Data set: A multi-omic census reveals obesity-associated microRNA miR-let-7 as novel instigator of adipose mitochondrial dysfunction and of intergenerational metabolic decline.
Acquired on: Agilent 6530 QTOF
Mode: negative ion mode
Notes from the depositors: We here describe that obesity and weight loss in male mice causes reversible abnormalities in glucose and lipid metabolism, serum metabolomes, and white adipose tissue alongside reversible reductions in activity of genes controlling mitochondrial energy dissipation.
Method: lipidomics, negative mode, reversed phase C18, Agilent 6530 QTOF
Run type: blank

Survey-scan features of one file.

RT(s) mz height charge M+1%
805 102.937 1.0e3 - -
805 463.184 1.0e3 - -
805 468.309 1.1e3 - -
805 793.004 9.9e2 - -
805 644.971 9.7e2 - -
805 489.297 9.3e2 - -
805 219.007 9.2e2 - -
806 179.062 1.2e3 - -
806 353.213 1.2e3 - -
806 827.020 1.1e3 - -
806 875.011 1.0e3 - -
806 1116.981 9.3e2 - -
806 743.011 9.1e2 - -
806 322.988 1.1e3 - -
806 584.958 1.0e3 - -
806 1184.987 9.2e2 - -
807 568.996 1.3e3 - -
807 456.035 9.1e2 - -
807 209.009 1.7e3 - -
807 895.015 1.5e3 - -
807 375.186 1.4e3 - -
807 171.139 1.0e3 - -
807 374.996 1.0e3 - -
808 422.139 1.3e3 - -
808 198.048 1.2e3 - -
808 269.243 1.2e3 - -
808 233.158 1.1e3 - -
808 1004.988 9.4e2 - -
808 157.082 9.1e2 - -
808 282.254 1.6e3 - -
808 793.014 1.2e3 - -
809 656.888 1.6e3 - -
809 384.938 1.2e3 - -
809 221.007 1.2e3 - -
809 594.982 1.2e3 - -
809 633.311 1.1e3 - -
809 421.162 1.0e3 - -
809 784.035 9.3e2 - -
810 363.990 1.1e3 - -
810 859.014 1.1e3 - -
810 169.023 1.1e3 - -
810 285.037 9.9e2 - -
811 102.940 1.1e3 - -
811 1142.994 9.9e2 - -
811 695.019 1.6e3 - -
811 938.999 1.2e3 - -
811 963.027 9.6e2 - -
812 301.011 1.4e3 - -
812 241.097 1.4e3 - -
812 512.976 9.7e2 - -
812 155.082 1.0e3 - -
813 445.996 1.3e3 - -
813 334.018 9.5e2 - -
813 233.155 1.1e3 - -
813 363.257 1.0e3 - -
814 1079.010 1.3e3 - -
814 538.032 1.2e3 - -
814 170.011 1.2e3 - -
814 404.996 1.1e3 - -
814 297.247 1.0e3 - -
814 420.947 1.0e3 - -
814 394.980 9.7e2 - -
814 383.016 9.3e2 - -
814 1021.011 9.2e2 - -
814 514.328 9.2e2 - -
814 825.015 9.1e2 - -
814 270.094 1.4e3 - -
814 352.219 1.3e3 - -
814 774.002 1.2e3 - -
814 212.105 1.2e3 - -
814 198.045 1.2e3 - -
814 401.136 1.1e3 - -
814 384.181 1.1e3 - -
814 211.067 1.0e3 - -
814 624.976 9.8e2 - -
815 294.183 1.1e3 - -
815 808.982 1.0e3 - -
815 726.977 9.7e2 - -
815 909.000 9.6e2 - -
815 627.224 9.6e2 - -
815 169.066 1.2e3 - -
815 594.979 1.1e3 - -
815 226.988 1.0e3 - -
815 441.259 1.0e3 - -
815 523.329 1.0e3 - -
816 374.999 1.2e3 - -
816 322.995 1.0e3 - -
816 169.026 9.3e2 - -
816 644.976 9.1e2 - -
816 676.996 9.1e2 - -
816 1142.992 9.1e2 - -
816 209.006 1.5e3 - -
816 306.222 1.3e3 - -
816 359.189 1.3e3 - -
816 144.995 1.2e3 - -
816 102.937 1.1e3 - -
816 363.143 1.1e3 - -
816 528.002 1.0e3 - -
816 116.933 9.6e2 - -
817 282.257 1.4e3 - -
817 881.029 1.2e3 - -
817 851.003 1.1e3 - -
817 446.210 1.1e3 - -
817 1038.013 9.7e2 - -
818 375.182 1.7e3 - -
818 531.014 1.5e3 - -
818 486.990 1.3e3 - -
818 793.020 1.2e3 - -
818 1183.006 1.0e3 - -
818 209.009 1.6e3 - -
818 560.994 1.3e3 - -
818 179.067 1.0e3 - -
818 1126.038 9.1e2 - -
819 233.035 1.6e3 - -
819 241.101 1.5e3 - -
819 1119.026 1.4e3 - -
819 195.088 1.1e3 - -
819 285.035 1.1e3 - -
819 478.994 1.1e3 - -
819 157.125 1.1e3 - -
819 1340.984 9.7e2 - -
819 1201.017 9.4e2 - -
820 1161.012 1.1e3 - -
820 99.010 1.0e3 - -
820 327.117 1.4e3 - -
820 467.008 1.1e3 - -
820 375.004 1.1e3 - -
820 666.957 9.5e2 - -
821 226.984 1.6e3 - -
821 947.023 1.5e3 - -
821 353.213 1.2e3 - -
821 303.005 1.2e3 - -
821 394.985 9.8e2 - -
821 528.447 9.7e2 - -
821 385.176 9.4e2 - -
821 449.021 1.4e3 - -
821 465.018 1.4e3 - -
821 457.008 1.3e3 - -
821 138.025 1.0e3 - -
821 985.009 9.5e2 - -
822 808.981 9.6e2 - -
822 423.126 1.2e3 - -
822 792.861 1.1e3 - -
823 415.308 1.4e3 - -
823 430.969 1.1e3 - -
823 363.252 9.5e2 - -
823 547.021 1.2e3 - -
823 870.986 9.3e2 - -
823 468.309 9.1e2 - -
824 309.178 1.3e3 - -
824 142.119 1.2e3 - -
824 221.006 1.1e3 - -
824 445.996 1.1e3 - -
824 1142.997 1.1e3 - -
824 1116.980 9.1e2 - -
824 814.995 1.5e3 - -
824 401.140 1.1e3 - -
824 144.995 1.1e3 - -
824 195.091 9.1e2 - -
825 239.002 1.5e3 - -
825 478.993 1.3e3 - -
825 261.139 1.2e3 - -
825 435.165 1.2e3 - -
825 161.049 1.1e3 - -
825 322.990 1.1e3 - -
825 964.020 9.2e2 - -
825 212.103 1.3e3 - -
825 400.150 1.2e3 - -
825 128.038 9.9e2 - -
825 1103.002 9.9e2 - -
825 483.142 9.2e2 - -
826 203.105 1.3e3 - -
826 157.123 1.1e3 - -
826 909.017 9.4e2 - -
826 306.223 9.3e2 - -
826 676.998 9.2e2 - -
826 793.022 1.1e3 - -
826 941.019 1.1e3 - -
826 1201.022 1.0e3 - -
826 1021.001 9.3e2 - -
827 384.179 1.3e3 - -
827 233.158 1.1e3 - -
827 657.018 9.5e2 - -
827 580.025 9.4e2 - -
827 359.194 1.0e3 - -
828 382.137 1.4e3 - -
828 179.068 1.1e3 - -
828 514.325 1.1e3 - -
828 1340.996 9.2e2 - -
828 289.023 1.3e3 - -
828 827.027 1.1e3 - -
828 743.012 9.2e2 - -
829 538.026 1.5e3 - -
829 241.101 1.3e3 - -
829 758.029 1.1e3 - -
829 303.009 1.1e3 - -
829 467.012 1.1e3 - -
829 448.025 1.1e3 - -
829 367.039 9.7e2 - -
829 456.032 1.2e3 - -
